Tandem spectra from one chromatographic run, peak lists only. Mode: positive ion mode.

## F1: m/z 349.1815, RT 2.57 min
ProductMz	Abundance
81.0723	0.140
112.9891	0.101
121.0778	0.096
125.9911	0.105
129.1025	0.101
150.0180	0.123
153.9906	0.093
164.9051	0.112
167.0973	0.122
169.0103	0.093
173.0464	0.108
187.9586	0.100
192.0356	0.112
199.0735	0.108
201.1234	0.120
204.9897	0.096
239.0620	0.096
245.0242	0.093
251.0883	0.112
273.0490	0.100
273.9662	0.108
280.7925	0.118
283.0721	0.176
285.0881	0.137
294.3662	0.096
301.1646	0.095
303.1790	0.098
305.1030	0.139
307.1542	0.093
308.9692	0.093
309.0915	0.093
310.0428	0.098
311.1323	0.132
334.7073	0.103
339.2319	0.101
349.1826	1.000

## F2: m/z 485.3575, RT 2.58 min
ProductMz	Abundance
84.0833	0.184
95.0864	0.149
102.0928	1.000
103.0966	0.144
123.1157	0.162
128.1078	0.240
141.9608	0.151
172.0970	0.545
172.1346	0.162
173.1001	0.193
181.0012	0.149
187.0901	0.151
191.1769	0.135
191.9555	0.146
195.0330	0.166
197.1251	0.195
230.8929	0.126
231.8786	0.129
255.0990	0.217
302.1962	0.215
305.0472	0.133
329.0832	0.129
331.8765	0.135
333.0390	0.131
342.3912	0.151
369.0193	0.142
380.3272	0.149
386.0822	0.133
397.0959	0.131
401.3296	0.151
407.4454	0.144
424.3078	0.171
425.7340	0.137
447.1026	0.142
472.2568	0.129
485.3613	0.492

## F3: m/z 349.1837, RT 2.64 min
ProductMz	Abundance
102.0534	0.076
112.0508	0.100
114.9648	0.090
149.0287	0.079
154.0177	0.077
165.1247	0.076
173.9917	0.076
181.0964	0.076
195.0276	0.100
201.1318	0.081
205.1292	0.107
210.0437	0.090
220.8736	0.078
226.0079	0.096
228.1436	0.167
237.0531	0.090
239.0497	0.079
239.0804	0.085
241.0392	0.091
245.0242	0.077
247.0853	0.085
253.8329	0.111
263.1163	0.079
267.0800	0.082
280.1101	0.074
285.0854	0.285
286.0262	0.090
292.1196	0.083
292.8165	0.083
299.7966	0.077
302.8643	0.077
305.1238	0.113
322.8068	0.074
329.0798	0.096
345.1926	0.083
349.1823	1.000

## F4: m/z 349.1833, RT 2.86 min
ProductMz	Abundance
93.0737	0.048
101.0544	0.047
111.0453	0.055
115.9795	0.050
152.0875	0.054
160.0256	0.055
167.9801	0.055
169.9800	0.047
170.8545	0.059
189.8686	0.049
196.0090	0.056
197.1294	0.046
200.9799	0.053
205.9702	0.048
221.0689	0.054
223.0743	0.060
235.9712	0.061
237.0595	0.050
243.0403	0.049
249.8869	0.053
268.9003	0.047
280.9661	0.048
281.0537	0.063
283.0771	0.050
283.8757	0.050
285.0883	0.176
286.3595	0.059
293.9643	0.054
298.1506	0.051
301.0854	0.049
303.9275	0.050
309.1879	0.054
311.0731	0.054
313.1766	0.054
328.7882	0.049
349.1852	1.000

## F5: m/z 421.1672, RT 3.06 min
ProductMz	Abundance
80.0500	0.035
123.0830	0.040
130.0847	0.032
136.9308	0.030
140.9703	0.031
140.9949	0.033
149.0263	0.030
165.9764	0.032
171.0494	0.031
178.0795	0.032
179.0464	0.030
197.0482	0.033
211.1497	0.049
212.0882	0.031
212.1578	0.037
254.0883	0.030
255.1030	0.036
257.0991	0.039
259.0310	0.031
276.9586	0.031
287.8175	0.031
295.1922	0.053
305.1539	0.088
319.1303	0.049
329.3578	0.032
335.1615	0.034
343.8496	0.036
356.2147	0.033
356.2785	0.032
357.2068	0.065
363.1631	0.569
364.1633	0.157
375.1602	0.037
375.2161	0.032
396.8943	0.039
421.1674	1.000

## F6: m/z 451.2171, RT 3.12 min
ProductMz	Abundance
84.9627	0.027
87.0476	0.019
141.0652	0.019
158.0856	0.035
165.1355	0.017
170.2137	0.018
172.0979	0.077
173.1014	0.020
194.0828	0.019
211.1435	0.019
225.1042	0.021
240.0884	0.017
253.0712	0.017
256.2878	0.021
260.1720	0.017
279.0807	0.018
279.9148	0.021
280.3507	0.021
286.0844	0.018
294.1149	0.018
296.2939	0.018
299.1406	0.018
305.1596	0.021
321.8694	0.018
324.2310	0.019
324.9436	0.024
344.6585	0.019
350.8563	0.018
358.2409	0.017
393.2117	0.259
394.2164	0.082
395.2244	0.021
395.4673	0.018
428.0070	0.018
435.2164	0.020
451.2163	1.000

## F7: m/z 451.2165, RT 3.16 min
ProductMz	Abundance
105.0317	0.036
110.0759	0.038
124.0846	0.041
137.0780	0.040
152.1078	0.039
158.0833	0.036
186.0431	0.039
191.0599	0.035
195.1174	0.036
214.9243	0.052
226.1301	0.035
237.9518	0.046
238.0929	0.042
238.8911	0.035
253.0851	0.042
253.9324	0.036
254.0965	0.036
273.1095	0.039
274.0597	0.035
281.6973	0.043
299.1136	0.037
315.0645	0.046
326.3322	0.037
327.1227	0.037
330.4026	0.037
349.2836	0.041
358.9566	0.037
361.9153	0.043
382.2429	0.040
393.2121	0.466
394.2206	0.115
395.2465	0.042
421.1266	0.042
425.2649	0.040
436.2304	0.053
451.2161	1.000

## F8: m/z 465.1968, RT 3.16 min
ProductMz	Abundance
76.0364	0.022
84.0437	0.025
84.9574	0.023
98.0619	0.023
140.0661	0.022
140.9568	0.022
172.0977	0.059
176.0912	0.022
178.1467	0.025
194.0776	0.021
197.1245	0.044
211.0456	0.024
211.1459	0.035
226.1465	0.026
233.1014	0.021
244.1351	0.024
249.1530	0.021
269.1002	0.026
275.8792	0.021
287.0890	0.023
293.9245	0.023
310.0688	0.024
340.8574	0.022
342.8752	0.023
345.0724	0.029
349.1843	0.086
363.1659	0.022
381.8777	0.027
385.7408	0.029
389.1639	0.026
389.1764	0.022
405.1879	0.026
407.1904	0.429
408.1927	0.134
409.1974	0.022
465.1957	1.000

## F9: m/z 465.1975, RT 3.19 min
ProductMz	Abundance
84.9648	0.029
87.0465	0.039
113.1335	0.030
118.0918	0.032
129.1025	0.025
140.9239	0.025
147.8212	0.029
157.0953	0.025
159.0973	0.039
172.0980	0.064
264.0361	0.025
264.9201	0.026
268.1263	0.028
276.9932	0.034
283.1039	0.025
295.1802	0.027
306.1682	0.025
315.1575	0.027
319.8441	0.028
322.8909	0.027
325.7116	0.027
329.0336	0.031
344.3457	0.025
345.6823	0.026
349.1836	0.074
355.9767	0.026
361.9603	0.027
363.1571	0.033
382.8420	0.035
382.9820	0.025
387.8444	0.025
407.1895	0.598
408.1957	0.106
409.2094	0.025
446.5206	0.026
465.1974	1.000

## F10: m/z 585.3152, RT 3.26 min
ProductMz	Abundance
96.0845	0.030
124.0500	0.028
125.0638	0.032
128.1414	0.024
167.1687	0.026
172.0986	0.074
186.1230	0.030
206.9777	0.028
247.0194	0.031
262.0982	0.035
290.9622	0.028
319.0552	0.028
337.6816	0.026
390.9258	0.030
408.8842	0.028
420.4322	0.027
429.8589	0.027
435.2540	0.030
438.2741	0.025
452.4062	0.026
453.8491	0.032
460.6841	0.024
465.4964	0.027
467.9485	0.028
469.8984	0.030
480.2445	0.030
482.3377	0.026
497.8271	0.026
499.2341	0.027
511.5812	0.032
517.3026	0.027
567.1926	0.028
567.3047	0.311
568.3116	0.048
569.3035	0.043
585.3152	1.000

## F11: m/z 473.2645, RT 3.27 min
ProductMz	Abundance
79.0563	0.103
89.0599	0.096
99.0490	0.106
102.0922	0.101
103.0400	0.185
105.0365	0.137
115.0440	0.119
126.0573	0.118
133.0897	0.169
146.0582	0.093
159.0151	0.092
159.0673	0.361
172.0986	0.244
186.1291	0.096
187.1152	0.135
216.1256	1.000
216.1571	0.133
217.1342	0.189
227.0817	0.090
253.1270	0.103
253.9911	0.100
254.1000	0.181
280.1152	0.108
299.2152	0.100
306.1838	0.096
313.1039	0.172
327.0494	0.099
330.9108	0.097
342.2888	0.094
348.9145	0.097
359.7767	0.092
370.8284	0.128
380.0490	0.122
381.2434	0.110
402.8412	0.099
429.9084	0.094

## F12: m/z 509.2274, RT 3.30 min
ProductMz	Abundance
84.0845	0.031
87.0467	0.035
99.9080	0.031
110.0761	0.030
113.9668	0.034
122.0789	0.033
150.1296	0.032
152.9510	0.034
172.9024	0.034
178.1350	0.032
227.9906	0.034
251.1453	0.031
301.0586	0.030
303.0309	0.030
315.1535	0.031
317.8305	0.036
319.0745	0.045
323.2292	0.032
324.1447	0.030
348.2064	0.036
362.3345	0.030
364.3806	0.034
388.9168	0.033
391.1506	0.030
393.2144	0.114
401.6500	0.034
407.1895	0.056
410.2286	0.032
451.2236	0.357
451.2868	0.034
452.2188	0.099
454.3263	0.030
462.7907	0.033
485.1061	0.030
500.5773	0.035
509.2270	1.000

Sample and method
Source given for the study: environmental samples
Mass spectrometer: maXis
Preparation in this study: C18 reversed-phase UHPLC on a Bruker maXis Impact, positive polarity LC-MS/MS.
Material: bacterial isolate
Setting: cave
Project: Cave Bacteria Metabolic Profiling
MassIVE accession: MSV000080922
